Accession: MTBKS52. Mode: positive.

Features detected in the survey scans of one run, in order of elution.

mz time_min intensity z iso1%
510.494 17.55 7.4e1 - -
645.599 17.55 6.6e1 - -
643.585 17.55 5.6e1 - -
659.621 17.55 5.5e1 - -
679.676 17.55 5.2e1 - -
625.520 17.55 2.8e1 - -
425.354 17.55 2.2e1 - -
102.091 17.55 2.1e1 - -
757.726 17.55 2.0e1 - -
136.020 17.55 1.8e1 - -
642.581 17.56 6.6e1 - -
508.484 17.56 6.4e1 - -
706.697 17.56 6.2e1 - -
551.533 17.56 6.0e1 - -
611.624 17.56 5.4e1 - -
583.590 17.56 5.1e1 - -
627.569 17.56 4.6e1 - -
518.461 17.56 4.3e1 - -
406.336 17.56 4.2e1 - -
744.727 17.56 4.1e1 - -
517.439 17.56 3.1e1 - -
597.607 17.56 6.2e1 - -
640.573 17.56 5.6e1 - -
677.655 17.56 5.6e1 - -
654.599 17.56 5.3e1 - -
422.361 17.56 2.2e1 - -
549.511 17.57 6.3e1 - -
313.243 17.57 2.2e1 - -
598.819 17.57 2.1e1 - -
385.298 17.57 2.0e1 - -
243.937 17.57 1.7e1 - -
547.483 17.58 4.5e1 - -
1006.742 17.58 3.0e1 - -
516.459 17.58 2.2e1 - -
425.367 17.58 2.1e1 - -
458.466 17.58 1.3e1 - -
522.501 17.59 7.3e1 - -
714.683 17.59 4.1e1 - -
1013.822 17.59 2.7e1 - -
357.257 17.59 2.6e1 - -
100.111 17.60 5.3e1 - -
496.475 17.60 5.1e1 - -
186.147 17.60 3.9e1 - -
666.812 17.60 3.7e1 - -
559.501 17.60 3.0e1 - -
462.853 17.60 2.2e1 - -
834.736 17.60 1.5e1 - -
515.884 17.60 1.5e1 - -
406.328 17.61 3.6e1 - -
639.548 17.61 3.3e1 - -
555.444 17.61 1.9e1 - -
107.969 17.61 1.7e1 - -
481.451 17.61 1.5e1 - -
716.688 17.61 5.6e1 1 65
651.661 17.61 5.4e1 - -
563.529 17.61 5.0e1 - -
525.506 17.61 3.5e1 - -
802.784 17.62 6.4e1 - -
708.720 17.63 5.5e1 - -
629.566 17.63 5.2e1 - -
938.756 17.63 5.1e1 - -
613.545 17.63 4.3e1 - -
1006.761 17.63 4.3e1 - -
735.776 17.63 2.8e1 - -
1346.697 17.63 2.0e1 - -
1414.646 17.63 1.9e1 - -
675.631 17.64 5.3e1 - -
1518.686 17.64 2.4e1 - -
495.459 17.64 2.2e1 - -
773.805 17.64 2.0e1 - -
454.432 17.64 1.5e1 - -
809.864 17.65 5.0e1 - -
541.534 17.65 4.6e1 - -
877.831 17.65 4.1e1 - -
1076.757 17.65 1.9e1 - -
718.710 17.66 6.2e1 - -
870.767 17.66 5.6e1 - -
945.836 17.66 3.9e1 - -
671.614 17.66 3.9e1 - -
401.933 17.66 3.7e1 - -
598.516 17.66 3.5e1 - -
1081.807 17.66 3.4e1 - -
385.286 17.66 1.7e1 - -
619.591 17.67 7.1e1 - -
1246.763 17.67 5.4e1 - -
625.622 17.67 5.1e1 - -
663.659 17.67 4.9e1 - -
1314.737 17.67 4.4e1 - -
1149.796 17.67 3.5e1 - -
758.718 17.67 2.3e1 - -
574.535 17.67 7.4e1 - -
680.666 17.67 6.8e1 - -
728.705 17.67 4.9e1 1 47
1074.734 17.67 4.1e1 - -
683.644 17.67 3.4e1 - -
703.849 17.67 2.8e1 - -
487.364 17.67 2.6e1 - -
583.484 17.67 2.1e1 - -
990.768 17.67 2.1e1 - -
1236.710 17.67 1.6e1 - -
